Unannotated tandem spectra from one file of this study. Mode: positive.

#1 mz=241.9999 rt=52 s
98.9777 3%; 116.9882 8%; 126.9726 3%; 134.9987 29%; 144.9830 18%;
153.0092 4%; 154.9675 8%; 162.9937 32%; 172.9781 65%; 182.9627 6%;
190.9885 100%; 200.9730 72%; 218.9836 79%

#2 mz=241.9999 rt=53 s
98.9778 2%; 116.9883 7%; 126.9727 3%; 134.9989 29%; 144.9832 19%;
153.0094 4%; 154.9677 7%; 162.9938 32%; 172.9783 67%; 182.9628 6%;
190.9887 100%; 200.9732 73%; 218.9838 76%

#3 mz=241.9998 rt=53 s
98.9776 3%; 116.9882 8%; 126.9726 3%; 134.9988 30%; 144.9832 19%;
153.0094 4%; 154.9677 7%; 162.9938 34%; 172.9782 69%; 182.9628 6%;
190.9886 100%; 200.9731 74%; 218.9837 78%

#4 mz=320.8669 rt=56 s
73.0307 21%; 84.9110 59%; 103.0529 22%; 122.9240 100%; 156.1535 24%;
256.1477 24%; 256.1902 23%

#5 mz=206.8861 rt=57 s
72.2776 8%; 74.0599 11%; 99.0910 9%; 104.1066 100%; 111.6057 8%;
173.5274 27%

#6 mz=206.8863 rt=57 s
122.9247 72%; 124.9228 11%; 156.0423 2%; 156.0769 3%; 189.1601 20%;
190.1635 1%; 190.9123 4%; 206.8864 100%

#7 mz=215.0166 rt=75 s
51.3939 17%; 53.5638 15%; 55.9342 34%; 66.3082 17%; 72.0804 100%;
90.9476 47%; 173.5329 58%; 201.3015 18%

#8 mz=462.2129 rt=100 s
113.9638 5%; 122.0601 5%; 128.9508 2%; 139.9822 8%; 150.0550 100%;
151.0580 9%; 158.9614 5%; 172.0371 3%; 178.0865 2%

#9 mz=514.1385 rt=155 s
514.1384 100%

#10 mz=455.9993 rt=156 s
91.0540 4%; 119.0488 10%; 147.0437 100%; 157.9657 2%; 218.9749 4%;
219.9814 4%; 235.9767 2%; 259.9782 4%; 275.9727 2%; 285.9921 3%

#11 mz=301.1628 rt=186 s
113.9636 5%; 139.9821 8%; 158.9613 8%; 177.0547 9%; 298.1445 4%;
301.1627 100%

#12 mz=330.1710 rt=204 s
330.1709 100%

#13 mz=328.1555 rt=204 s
328.1555 100%

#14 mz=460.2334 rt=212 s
460.2336 100%

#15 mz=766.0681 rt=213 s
91.0540 2%; 119.0487 6%; 144.9582 3%; 147.0437 100%; 157.9658 5%;
189.9557 2%; 191.9867 3%; 218.9742 4%; 219.9818 5%; 233.9618 2%;
234.9688 2%; 245.9971 4%; 259.9762 15%; 260.9845 5%; 272.9845 13%;
275.9716 9%; 277.9872 6%; 285.9926 15%

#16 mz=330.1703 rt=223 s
330.1704 100%

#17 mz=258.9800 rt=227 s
111.9684 4%; 113.9637 65%; 132.0444 5%; 137.9874 3%; 139.9821 3%;
141.9586 21%; 148.0393 10%; 149.0471 6%; 150.0549 36%; 151.0583 3%;
154.9902 5%; 164.0343 8%; 165.0423 5%; 166.0499 100%; 167.0532 9%;
182.9853 4%; 243.9931 7%; 258.9801 6%

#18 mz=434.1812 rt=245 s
434.1813 100%

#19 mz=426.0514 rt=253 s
94.1228 3%; 194.9737 9%; 223.9766 70%; 237.9562 16%; 241.9865 13%;
246.9923 100%; 297.9906 4%; 314.9951 20%; 316.0039 12%; 318.9317 3%;
334.0120 7%; 343.9973 89%

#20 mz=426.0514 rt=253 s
151.0388 15%; 194.9737 4%; 205.9669 4%; 212.9832 3%; 217.9892 7%;
221.9626 3%; 223.9768 54%; 237.9560 28%; 241.9873 27%; 245.9830 3%;
246.9926 100%; 265.0031 15%; 314.9950 18%; 316.0024 10%; 334.0137 8%;
343.9977 91%

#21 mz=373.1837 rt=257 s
201.0550 1%; 211.1301 1%; 373.1830 100%

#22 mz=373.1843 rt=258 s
201.0539 2%; 211.1303 1%; 340.8226 1%; 373.1835 100%

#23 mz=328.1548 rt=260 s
328.1548 100%

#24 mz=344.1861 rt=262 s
344.1864 100%

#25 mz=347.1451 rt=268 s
328.1914 100%; 329.1941 22%; 330.1972 3%; 347.1451 5%

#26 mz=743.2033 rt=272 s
743.2034 100%

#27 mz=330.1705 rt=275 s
330.1704 100%

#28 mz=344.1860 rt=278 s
344.1860 100%

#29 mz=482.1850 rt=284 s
137.0595 100%; 169.0323 51%; 275.7235 30%; 468.8997 34%

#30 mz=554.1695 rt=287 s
554.1697 100%

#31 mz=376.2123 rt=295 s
376.2122 100%

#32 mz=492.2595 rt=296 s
492.2596 100%

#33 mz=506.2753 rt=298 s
506.2754 100%

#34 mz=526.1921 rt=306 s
85.0283 4%; 137.0594 78%; 161.0599 3%; 162.0670 3%; 181.0492 4%;
193.0495 11%; 205.0492 4%; 253.0494 2%; 265.0495 11%; 269.0802 3%;
285.0760 100%; 297.0760 59%; 315.0865 26%; 317.1021 27%; 329.1025 10%;
347.1124 8%

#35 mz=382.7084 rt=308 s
113.9637 3%; 118.0862 2%; 137.9874 2%; 139.9821 3%; 158.9613 4%;
162.9982 2%; 286.1441 67%; 287.1474 13%; 300.1598 10%; 301.1631 2%;
354.8516 3%; 355.1858 2%; 382.7084 100%

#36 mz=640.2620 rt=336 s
640.2625 100%

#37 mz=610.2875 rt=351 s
610.2876 100%

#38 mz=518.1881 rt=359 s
518.1879 100%

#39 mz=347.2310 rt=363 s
330.2065 7%; 344.2226 100%; 345.2253 22%

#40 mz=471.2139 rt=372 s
471.2142 100%

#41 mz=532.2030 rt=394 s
532.2030 100%

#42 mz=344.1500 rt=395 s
344.1500 100%

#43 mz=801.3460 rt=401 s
120.0803 59%; 125.0702 13%; 136.0761 19%; 146.0596 100%; 182.0811 20%;
217.1333 50%; 243.1111 13%; 247.1071 12%; 275.1028 38%; 283.1290 21%;
390.1804 17%

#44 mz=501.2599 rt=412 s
501.2600 100%

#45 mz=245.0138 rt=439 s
50.0403 44%; 55.9343 100%; 66.9751 43%; 92.1079 45%; 117.1599 48%;
167.0000 60%; 175.9913 58%; 220.9898 57%; 221.9303 54%; 221.9970 65%

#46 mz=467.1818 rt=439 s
467.1818 100%

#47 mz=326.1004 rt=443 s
70.9844 35%; 91.0080 34%; 116.9707 42%; 120.0420 51%; 207.0639 50%;
250.2650 37%; 311.1154 43%; 326.1013 100%

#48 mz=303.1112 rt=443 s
91.0542 7%; 98.0600 2%; 119.0491 28%; 130.0413 5%; 147.0441 37%;
157.0397 3%; 175.0392 100%; 176.0471 5%; 178.0626 14%; 180.0783 10%;
181.0498 3%; 206.0539 2%; 207.0655 66%; 275.1154 7%

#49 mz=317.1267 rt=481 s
98.0596 2%; 162.0673 5%; 177.0545 10%; 178.0625 3%; 179.0702 2%;
189.0542 3%; 190.0622 26%; 191.0338 5%; 191.0702 3%; 193.0857 21%;
205.0494 11%; 206.0574 9%; 221.0808 100%; 234.0759 2%; 246.1127 2%;
274.1075 41%; 289.1309 2%

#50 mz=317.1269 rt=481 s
162.0676 5%; 177.0549 8%; 178.0625 4%; 179.0706 2%; 189.0547 3%;
190.0625 26%; 191.0340 5%; 191.0703 3%; 193.0861 20%; 205.0496 10%;
206.0576 9%; 221.0809 100%; 234.0761 2%; 274.1075 36%

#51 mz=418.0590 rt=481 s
148.0507 3%; 161.8407 2%; 162.0680 3%; 163.0406 2%; 163.0758 2%;
181.0858 5%; 190.0624 21%; 191.0339 4%; 191.0701 4%; 193.0859 18%;
206.0580 8%; 221.0810 100%; 328.0256 3%; 359.0460 7%; 362.0343 2%;
377.0571 6%; 410.2910 2%

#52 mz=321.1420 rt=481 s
163.0700 7%; 179.0664 5%; 180.0674 6%; 181.0710 6%; 190.0611 8%;
191.0649 23%; 192.0676 32%; 193.0704 25%; 194.0415 6%; 194.0887 14%;
195.0912 19%; 196.0936 22%; 208.0623 12%; 209.0656 15%; 221.0810 11%;
222.0842 31%; 223.0863 71%; 224.0890 100%

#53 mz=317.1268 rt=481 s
81.0334 2%; 162.0675 5%; 177.0547 10%; 178.0626 4%; 179.0704 2%;
189.0547 3%; 190.0623 27%; 191.0338 5%; 191.0703 3%; 193.0859 22%;
205.0495 9%; 206.0574 11%; 221.0808 100%; 234.0756 3%; 246.1121 2%;
272.1283 2%; 274.1072 41%; 302.1024 3%

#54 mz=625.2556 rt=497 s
625.2557 100%

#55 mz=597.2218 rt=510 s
310.1052 100%

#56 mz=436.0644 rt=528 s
190.0618 5%; 191.0661 7%; 193.0856 4%; 194.0906 4%; 206.0536 7%;
221.0809 70%; 222.0844 100%; 222.1093 4%; 223.0882 6%; 273.1313 8%;
274.1081 10%; 275.1110 33%; 289.1316 6%; 290.1345 33%; 302.1026 4%;
303.1059 16%; 317.1266 6%; 318.1295 41%

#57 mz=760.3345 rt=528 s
221.0811 71%; 222.0843 9%; 318.1342 100%; 319.1371 19%; 320.1397 2%;
340.1158 20%; 341.1193 4%; 657.2423 5%; 658.2455 2%

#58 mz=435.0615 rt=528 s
221.0811 71%; 222.0843 9%; 318.1342 100%; 319.1371 19%; 320.1397 2%;
340.1158 20%; 341.1193 4%

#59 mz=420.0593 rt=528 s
170.9823 32%; 171.9900 11%; 180.9780 11%; 181.0857 74%; 184.9612 56%;
190.0622 25%; 191.0685 12%; 193.0858 20%; 221.0809 100%; 222.0844 25%;
223.0867 37%; 239.9924 15%; 303.0029 17%; 317.0184 13%; 318.0274 43%;
333.0510 65%; 346.0242 10%; 361.0463 34%

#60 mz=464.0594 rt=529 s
190.0622 8%; 193.0852 7%; 194.0912 4%; 205.0491 6%; 206.0545 6%;
221.0808 100%; 222.0843 76%; 272.1265 3%; 273.1324 6%; 274.1074 16%;
275.1110 28%; 289.1315 11%; 290.1344 28%; 302.1019 5%; 303.1060 14%;
317.1258 12%; 318.1292 38%; 336.0488 6%
